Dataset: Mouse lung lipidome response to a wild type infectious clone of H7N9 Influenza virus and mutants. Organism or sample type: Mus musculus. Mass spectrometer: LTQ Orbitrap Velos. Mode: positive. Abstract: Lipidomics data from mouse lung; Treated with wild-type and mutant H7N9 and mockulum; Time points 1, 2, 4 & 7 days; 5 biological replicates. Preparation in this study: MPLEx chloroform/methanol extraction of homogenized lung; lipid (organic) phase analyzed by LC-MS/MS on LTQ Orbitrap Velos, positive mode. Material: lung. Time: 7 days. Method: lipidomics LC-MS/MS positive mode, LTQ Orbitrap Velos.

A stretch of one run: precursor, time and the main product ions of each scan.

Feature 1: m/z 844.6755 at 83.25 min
[183.9810,100]
[185.0049,7]
[393.0541,7]
[394.0540,3]
[571.5026,2]
[659.6162,7]
[703.8809,4]
[756.9564,2]
[759.6804,3]
[782.5350,3]
[784.1862,3]
[784.8539,9]
[785.6824,7]
[786.9355,2]
[799.7778,4]
[812.5963,2]
[825.8386,4]
[826.8069,38]
[827.7722,4]

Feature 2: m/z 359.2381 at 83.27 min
[123.0535,17]
[137.0685,16]
[195.0751,4]
[197.2179,7]
[205.1865,5]
[209.0605,5]
[211.1628,11]
[213.1678,9]
[219.0833,4]
[228.2255,5]
[237.1957,7]
[247.2375,10]
[249.2829,4]
[253.9820,4]
[255.1177,4]
[256.2585,9]
[265.3270,5]
[271.2074,11]
[274.8429,10]
[282.1767,4]
[285.2621,11]
[289.2773,4]
[296.7639,4]
[299.1928,25]
[300.2382,9]
[306.2188,4]
[311.1491,7]
[313.3203,12]
[314.3336,14]
[315.2174,12]
[317.1248,17]
[323.3239,10]
[327.2066,4]
[331.3137,7]
[341.1920,100]
[342.2917,29]

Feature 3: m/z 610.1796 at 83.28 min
[100.1114,3]
[149.0438,16]
[167.0544,3]
[221.0826,27]
[225.0421,2]
[239.0931,12]
[266.9974,4]
[281.0492,14]
[283.2614,10]
[285.0078,31]
[299.0596,21]
[344.9736,5]
[355.0674,100]
[400.9823,10]
[415.0338,9]
[418.9924,7]

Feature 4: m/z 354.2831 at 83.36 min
[103.0632,100]
[175.0981,71]
[337.2740,31]

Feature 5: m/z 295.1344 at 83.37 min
[99.0137,3]
[109.1280,5]
[111.1467,3]
[123.1375,11]
[135.0541,3]
[137.0872,5]
[141.0511,3]
[149.0482,8]
[151.1573,4]
[159.1912,3]
[165.1419,2]
[169.1461,3]
[177.0471,4]
[179.1722,3]
[183.0150,3]
[195.1429,4]
[207.0344,35]
[209.1150,4]
[219.1267,3]
[221.2012,5]
[225.1259,3]
[233.2117,3]
[235.0468,14]
[236.0597,5]
[237.0069,100]
[237.9828,5]
[239.1215,3]
[241.2095,2]
[249.2167,7]
[250.1991,3]
[253.1759,7]
[259.1973,12]
[263.2805,3]
[267.2227,9]
[277.1364,99]
[278.0775,8]

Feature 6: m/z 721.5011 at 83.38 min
[100.1116,3]
[123.0408,2]
[125.0003,3]
[184.0720,100]
[185.0755,13]
[480.8849,2]
[703.5271,3]

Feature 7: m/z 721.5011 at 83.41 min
[184.0726,75]
[184.9830,13]
[210.8709,13]
[295.1970,9]
[419.3182,9]
[449.2805,10]
[477.3564,10]
[485.3931,18]
[489.4666,8]
[533.4805,12]
[547.4830,13]
[559.5718,9]
[561.4756,15]
[578.6295,17]
[587.3872,12]
[589.3986,16]
[591.5201,16]
[597.4678,23]
[604.6500,9]
[617.5154,12]
[623.6348,13]
[633.4553,14]
[647.6003,14]
[661.3517,55]
[662.4528,12]
[663.6023,19]
[664.5375,13]
[665.4967,23]
[675.5515,23]
[676.7012,20]
[677.3215,13]
[685.4167,20]
[689.5760,19]
[702.9166,27]
[703.5978,100]
[704.5133,13]

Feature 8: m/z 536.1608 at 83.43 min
[100.1115,4]
[147.0645,4]
[149.0439,57]
[167.0543,13]
[221.0828,12]
[223.0619,12]
[225.0417,4]
[239.0932,5]
[281.0496,77]
[299.0600,100]
[302.9072,2]
[320.9176,5]
[326.9638,6]
[341.0161,10]
[344.9739,24]
[355.0651,2]
[358.8416,4]
[359.0261,14]
[415.0342,46]
[417.8551,13]
[451.8589,2]
[476.8674,15]

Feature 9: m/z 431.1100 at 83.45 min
[98.9836,100]
[208.9516,33]
[210.9487,16]
[316.9236,7]
[318.9197,3]
[320.9171,5]
[343.0132,5]
[361.0238,7]

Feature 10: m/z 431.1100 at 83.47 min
[195.0879,2]
[208.9012,17]
[210.9956,5]
[237.0424,56]
[259.1009,2]
[273.2084,2]
[311.3596,2]
[318.9015,51]
[319.9850,3]
[320.9399,100]
[321.9220,3]
[341.0197,4]
[342.0586,3]
[343.0388,20]
[357.2281,4]
[371.2332,5]
[385.3318,3]
[395.1102,3]
[412.3460,6]
[413.3327,22]
[414.3240,2]

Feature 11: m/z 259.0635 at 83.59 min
[117.0362,6]
[123.0950,6]
[133.0231,10]
[139.0339,9]
[142.9589,7]
[148.1036,2]
[156.8801,20]
[157.8784,4]
[159.0549,3]
[163.0801,11]
[164.1177,3]
[164.9552,3]
[169.1935,7]
[171.0970,9]
[175.1386,11]
[177.2232,3]
[185.1829,13]
[189.1133,15]
[191.1165,5]
[196.9061,6]
[199.1843,46]
[200.0598,11]
[201.2473,25]
[203.1040,14]
[205.1589,3]
[211.2145,4]
[213.0933,24]
[216.2103,16]
[217.1043,92]
[221.1293,13]
[222.1071,5]
[223.2202,6]
[227.1532,10]
[231.2896,7]
[241.1078,100]
[242.1807,65]

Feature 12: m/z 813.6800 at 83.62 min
[184.0203,100]
[628.6117,25]
[631.0482,3]
[728.5970,3]
[753.7072,8]
[754.7748,4]
[795.7119,31]

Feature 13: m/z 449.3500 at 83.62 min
[95.0845,6]
[100.1116,6]
[109.1010,9]
[110.9880,4]
[111.1162,5]
[113.0586,4]
[123.1159,10]
[149.0222,11]
[150.0255,9]
[151.0264,4]
[151.8486,3]
[198.1418,3]
[210.9315,4]
[218.1511,4]
[273.7758,3]
[361.2721,4]
[389.2348,4]
[403.2852,4]
[431.3236,5]
[449.3551,100]

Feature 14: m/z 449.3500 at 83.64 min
[86.0746,12]
[99.0596,21]
[141.0428,73]
[142.0658,59]
[143.1041,12]
[149.0522,5]
[150.0892,3]
[165.1374,3]
[255.2368,3]
[263.3168,3]
[277.1590,4]
[289.0841,34]
[290.1623,91]
[291.1410,96]
[307.1864,12]
[308.1721,27]
[309.2049,34]
[333.2192,3]
[335.2081,6]
[349.1777,3]
[361.2153,8]
[375.3174,6]
[377.2573,3]
[387.2582,3]
[389.2802,28]
[391.3275,10]
[393.1236,6]
[403.3823,5]
[404.3569,4]
[405.3398,3]
[407.4518,7]
[413.3690,8]
[430.4442,4]
[431.3671,100]
[432.2655,15]
[433.1797,15]

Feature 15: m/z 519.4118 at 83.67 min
[123.1043,5]
[137.1307,4]
[151.0428,6]
[181.0868,5]
[195.1099,7]
[253.1294,7]
[255.0259,13]
[267.1287,5]
[281.2109,5]
[293.2478,6]
[313.1810,13]
[371.2542,10]
[385.3511,7]
[387.2476,12]
[403.2661,9]
[420.3051,9]
[425.2670,5]
[429.2141,5]
[431.2634,12]
[443.3002,7]
[445.3148,16]
[447.3550,6]
[457.4508,8]
[458.3205,5]
[459.3212,32]
[460.4131,5]
[461.2950,23]
[462.3730,6]
[473.3090,8]
[474.4191,10]
[477.2474,7]
[483.3458,8]
[500.5670,18]
[501.4054,100]
[502.3415,18]
[510.9166,6]

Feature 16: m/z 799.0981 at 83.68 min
[95.0991,4]
[100.1113,10]
[123.0416,5]
[146.9808,18]
[184.0720,100]
[185.0753,6]
[223.0334,4]
[304.0869,4]
[314.9216,12]
[323.1363,4]
[375.0216,4]
[379.8953,4]
[408.9410,4]
[429.0619,36]
[439.4413,4]
[457.6574,4]
[593.5810,10]
[594.5928,6]
[657.5209,7]
[658.9875,4]
[696.2719,4]
[698.9796,5]
[734.6882,4]
[739.5602,12]

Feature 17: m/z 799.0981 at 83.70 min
[184.0000,19]
[411.0459,8]
[429.1371,6]
[459.3826,5]
[511.1882,4]
[524.8484,3]
[525.4650,8]
[571.5680,3]
[593.4489,6]
[605.2195,8]
[613.5874,5]
[615.7795,3]
[617.1379,6]
[653.4166,3]
[656.6272,4]
[657.6648,18]
[658.7729,6]
[667.9353,4]
[669.3580,4]
[710.5692,7]
[711.7113,8]
[713.6364,4]
[723.5737,4]
[735.8232,5]
[738.1873,11]
[739.6599,100]
[740.6284,42]
[741.5317,10]
[755.6549,15]
[756.5757,7]
[763.3625,12]
[764.8219,4]
[765.5627,4]
[780.7212,37]
[781.7766,40]
[782.7118,5]

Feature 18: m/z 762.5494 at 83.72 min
[184.0178,46]
[185.0937,2]
[577.5382,7]
[607.4674,10]
[663.4636,100]
[664.1119,4]
[702.6577,3]
[744.7620,8]
[745.6545,2]

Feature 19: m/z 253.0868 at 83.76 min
[111.1277,2]
[123.0408,5]
[151.0603,5]
[152.9951,2]
[155.0982,2]
[165.1111,2]
[168.9922,8]
[177.0668,3]
[179.1346,5]
[181.1932,2]
[193.0178,17]
[195.0503,23]
[197.1363,5]
[207.1316,7]
[210.9819,100]
[217.1452,10]
[225.1416,3]
[235.1253,52]
[236.0585,3]

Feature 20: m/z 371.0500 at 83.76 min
[116.9674,15]
[159.0139,3]
[192.8960,2]
[195.0347,100]
[268.9483,8]
[310.9951,11]
[329.0055,12]
[353.0414,4]
[355.0678,2]
[371.0523,6]

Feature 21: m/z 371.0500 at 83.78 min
[100.1149,3]
[106.0626,2]
[128.9825,12]
[146.9782,10]
[194.9717,14]
[203.1570,2]
[237.0390,4]
[239.1733,2]
[241.1743,15]
[253.1406,2]
[255.1635,5]
[259.1295,41]
[268.2353,5]
[268.9536,4]
[283.0931,7]
[287.0671,2]
[295.0201,8]
[310.1421,2]
[311.1679,12]
[313.0944,2]
[325.3767,2]
[328.2710,3]
[329.0085,73]
[335.2774,3]
[352.2743,8]
[353.1336,24]
[354.3103,7]
[355.0699,100]
[355.8522,2]

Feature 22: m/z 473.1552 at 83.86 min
[100.1116,4]
[103.0748,12]
[116.9675,15]
[123.0408,3]
[167.1522,2]
[195.0347,100]
[197.0760,3]
[209.0772,3]
[237.0813,40]
[253.1394,3]
[255.1194,5]
[267.1211,4]
[281.1346,2]
[296.9398,6]
[325.1598,4]
[332.1797,2]
[341.1577,3]
[361.1556,8]
[399.1939,3]
[417.2165,11]

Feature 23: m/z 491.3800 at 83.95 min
[123.1218,3]
[193.1103,4]
[195.1011,4]
[197.0976,3]
[285.1617,3]
[297.2376,4]
[307.3022,3]
[309.2457,5]
[319.3195,3]
[329.3936,4]
[349.2191,4]
[359.1211,3]
[361.1822,4]
[375.3014,4]
[391.3486,7]
[392.3364,8]
[403.2638,17]
[404.4214,3]
[417.3077,12]
[431.2614,40]
[433.3072,19]
[434.3531,6]
[435.2172,7]
[445.4859,10]
[446.5209,9]
[447.5252,9]
[449.1352,7]
[450.0808,15]
[453.1512,4]
[455.2393,10]
[456.3549,4]
[473.4146,100]
[474.3058,21]
[475.2131,5]
[482.1641,4]
[483.0765,8]

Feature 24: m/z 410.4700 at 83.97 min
[100.0959,1]
[111.1377,1]
[164.0116,1]
[216.9302,11]
[280.1879,1]
[281.2355,1]
[296.2494,1]
[311.2122,1]
[323.2061,1]
[336.0613,1]
[347.3127,1]
[350.2353,3]
[351.1335,2]
[352.1746,1]
[353.2652,1]
[365.2753,2]
[369.1977,1]
[374.2972,2]
[375.3279,1]
[392.2993,11]
[393.2629,6]
[410.4719,100]

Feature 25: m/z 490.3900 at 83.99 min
[164.1257,6]
[179.1191,5]
[243.9620,5]
[283.2473,10]
[287.1852,7]
[289.3151,7]
[307.2547,6]
[319.3935,6]
[330.2328,8]
[360.3356,6]
[371.2292,6]
[373.3447,7]
[383.2814,5]
[390.3920,11]
[391.3512,72]
[402.0479,11]
[404.2272,6]
[405.2593,7]
[413.4098,5]
[427.3228,6]
[429.7215,9]
[431.2545,16]
[432.4134,26]
[433.3052,14]
[434.2690,7]
[444.4395,8]
[445.3168,57]
[446.4496,7]
[447.1505,9]
[448.4371,6]
[449.9476,23]
[454.2415,9]
[455.2422,30]
[472.4229,100]
[473.2992,55]
[481.7355,10]

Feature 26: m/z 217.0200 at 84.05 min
[99.0584,3]
[102.1162,3]
[111.1441,5]
[115.0732,3]
[117.0522,2]
[119.0695,2]
[125.0894,3]
[129.1107,10]
[135.0706,2]
[139.0821,3]
[147.0284,9]
[155.0524,41]
[157.0247,57]
[158.0207,25]
[161.1278,9]
[171.1767,12]
[173.0437,48]
[175.1457,16]
[176.0309,37]
[185.1299,5]
[189.0921,11]
[199.0742,100]
[200.0816,9]

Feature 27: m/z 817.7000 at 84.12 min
[184.0473,100]
[184.9511,17]
[186.0565,5]
[573.4546,2]
[632.6888,11]
[655.7375,2]
[676.6665,5]
[677.7212,9]
[729.8181,3]
[741.7457,2]
[756.7927,4]
[757.6729,13]
[758.7454,7]
[759.7631,5]
[774.8188,3]
[775.6416,3]
[782.0325,4]
[798.9406,5]
[799.8011,34]
[800.6338,10]

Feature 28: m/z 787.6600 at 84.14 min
[183.9852,100]
[184.8196,6]
[311.2867,3]
[599.4028,2]
[602.5780,2]
[605.6228,2]
[625.4288,3]
[627.5817,2]
[641.6152,3]
[646.7406,4]
[655.5675,4]
[657.5162,3]
[699.4098,3]
[702.5771,2]
[727.5197,11]
[728.5686,5]
[729.5321,6]
[744.7777,3]
[745.7039,4]
[751.7021,4]
[752.8612,2]
[755.5203,2]
[769.6785,50]
[770.8253,5]

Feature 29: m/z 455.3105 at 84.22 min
[123.0431,8]
[185.0621,8]
[193.1353,11]
[209.0216,18]
[211.0692,9]
[237.1656,9]
[251.1479,14]
[255.0592,8]
[261.0259,8]
[265.1136,16]
[267.1340,19]
[281.2014,10]
[295.1888,23]
[309.0058,13]
[315.2094,28]
[323.1761,19]
[325.1300,28]
[329.2277,26]
[337.2851,9]
[339.1181,9]
[341.3038,14]
[343.2084,10]
[349.0967,7]
[359.2404,7]
[367.2661,20]
[381.3257,23]
[383.2057,7]
[395.2098,68]
[397.3111,25]
[399.2754,20]
[410.3222,32]
[413.2367,8]
[419.2798,16]
[420.3194,13]
[437.2086,100]
[438.3922,56]

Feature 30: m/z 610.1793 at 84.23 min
[100.1116,3]
[149.0439,16]
[167.0543,4]
[221.0827,28]
[239.0932,13]
[266.9978,3]
[281.0495,12]
[283.2617,9]
[285.0078,30]
[299.0598,19]
[344.9755,4]
[355.0675,100]
[400.9817,12]
[415.0339,9]
[418.9927,6]

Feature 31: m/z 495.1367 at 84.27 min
[95.0851,2]
[100.1117,2]
[217.0165,4]
[259.0631,100]
[327.0760,27]
[383.1381,45]
[439.2003,39]

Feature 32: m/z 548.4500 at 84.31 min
[151.1743,5]
[195.1357,4]
[270.3210,6]
[305.2072,19]
[306.2173,14]
[341.2424,12]
[343.3575,4]
[417.4462,4]
[418.2993,8]
[432.4033,5]
[433.4283,4]
[435.3268,4]
[437.3965,5]
[445.4615,4]
[447.3336,6]
[448.5123,13]
[449.4121,37]
[460.4181,6]
[473.5017,5]
[474.3754,9]
[475.5772,16]
[485.3465,5]
[486.4697,4]
[488.3174,22]
[489.5963,19]
[490.4331,14]
[491.2278,10]
[493.1180,9]
[502.3188,7]
[503.5146,14]
[504.6167,6]
[512.4873,17]
[513.4656,12]
[530.4413,100]
[531.4436,51]
[539.7335,6]

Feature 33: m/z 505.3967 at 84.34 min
[151.1692,3]
[211.1155,4]
[223.1789,3]
[269.2099,4]
[281.0871,3]
[283.1305,7]
[297.0667,4]
[311.1651,4]
[319.3144,4]
[363.4192,5]
[375.1381,3]
[377.3435,4]
[403.2378,4]
[406.1913,5]
[411.3388,4]
[415.4077,3]
[417.1003,13]
[421.1411,3]
[429.3832,7]
[431.2649,7]
[445.3015,20]
[447.2198,30]
[448.2583,8]
[451.2578,4]
[459.3133,4]
[460.3982,8]
[461.2753,5]
[462.4291,4]
[469.4529,8]
[470.2817,5]
[471.4725,5]
[487.3744,100]
[488.4748,14]
[489.1902,7]
[496.9558,5]
[505.3947,40]

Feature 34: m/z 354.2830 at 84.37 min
[103.0845,100]
[175.0432,69]
[336.3695,7]
[337.2446,32]

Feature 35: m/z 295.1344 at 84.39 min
[99.0714,2]
[111.1304,2]
[127.1358,3]
[137.1714,3]
[149.0795,9]
[155.0696,3]
[159.0449,2]
[167.1460,3]
[177.1259,5]
[179.1653,6]
[181.1320,2]
[183.1016,4]
[193.2002,3]
[195.1317,3]
[197.1955,4]
[207.0008,33]
[209.1603,4]
[219.2017,2]
[221.0406,5]
[223.1697,4]
[225.0440,2]
[234.1983,2]
[235.1387,14]
[237.0757,100]
[238.1339,2]
[239.2395,3]
[249.2142,7]
[252.1648,3]
[253.2438,5]
[259.2544,9]
[263.2752,5]
[267.2653,4]
[277.1902,82]
[278.1290,9]

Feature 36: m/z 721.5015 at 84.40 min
[123.0408,2]
[184.0720,100]
[185.0758,15]

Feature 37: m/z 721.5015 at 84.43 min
[184.0966,68]
[185.0752,9]
[313.2018,8]
[329.2715,8]
[445.5118,7]
[465.4398,10]
[469.3461,10]
[475.5180,8]
[485.2262,13]
[489.4451,10]
[493.4369,11]
[519.3731,8]
[531.4966,8]
[533.5323,7]
[559.5017,11]
[561.4581,9]
[563.5739,7]
[575.5103,14]
[589.5344,12]
[591.4901,18]
[597.5859,16]
[605.4407,14]
[617.8032,8]
[623.6635,21]
[633.6143,13]
[647.5625,25]
[656.0696,10]
[661.4521,66]
[675.7341,12]
[676.6884,11]
[679.8500,7]
[685.3903,8]
[687.4772,7]
[702.8708,16]
[703.6965,100]
[704.7334,17]

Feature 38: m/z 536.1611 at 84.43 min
[100.1115,5]
[147.0648,2]
[149.0439,55]
[167.0542,12]
[221.0828,9]
[223.0619,10]
[225.0411,4]
[239.0932,6]
[281.0495,75]
[299.0600,100]
[302.9061,2]
[320.9173,4]
[322.9132,3]
[326.9636,7]
[341.0156,11]
[344.9740,23]
[355.0671,2]
[358.8417,3]
[359.0263,16]
[415.0341,45]
[417.8542,17]
[434.8564,2]
[451.8589,2]
[476.8674,15]

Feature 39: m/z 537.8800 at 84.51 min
[281.1101,18]
[282.0663,11]
[283.0725,17]
[349.3480,3]
[419.8510,12]
[449.3990,3]
[477.3522,10]
[478.0641,6]
[479.0198,16]
[481.3252,2]
[493.5279,3]
[501.5507,2]
[503.3425,3]
[504.1805,20]
[505.1743,40]
[520.0457,97]
[521.1993,100]

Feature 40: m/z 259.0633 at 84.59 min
[99.0184,2]
[110.9890,4]
[112.1372,4]
[115.0124,4]
[121.1649,3]
[135.1035,4]
[142.0465,3]
[143.1098,11]
[149.0945,3]
[150.9283,3]
[157.0160,33]
[158.1100,2]
[161.1960,4]
[163.1412,13]
[169.1463,4]
[171.1612,6]
[173.1750,5]
[175.1787,16]
[182.1060,4]
[185.1007,16]
[189.1941,3]
[193.2346,3]
[198.2386,5]
[199.1766,35]
[201.2507,19]
[213.2093,10]
[215.1527,10]
[216.2707,4]
[217.0743,100]
[219.1319,4]
[223.1275,7]
[226.0713,5]
[231.2849,16]
[240.2900,7]
[241.1444,84]
[242.2223,34]
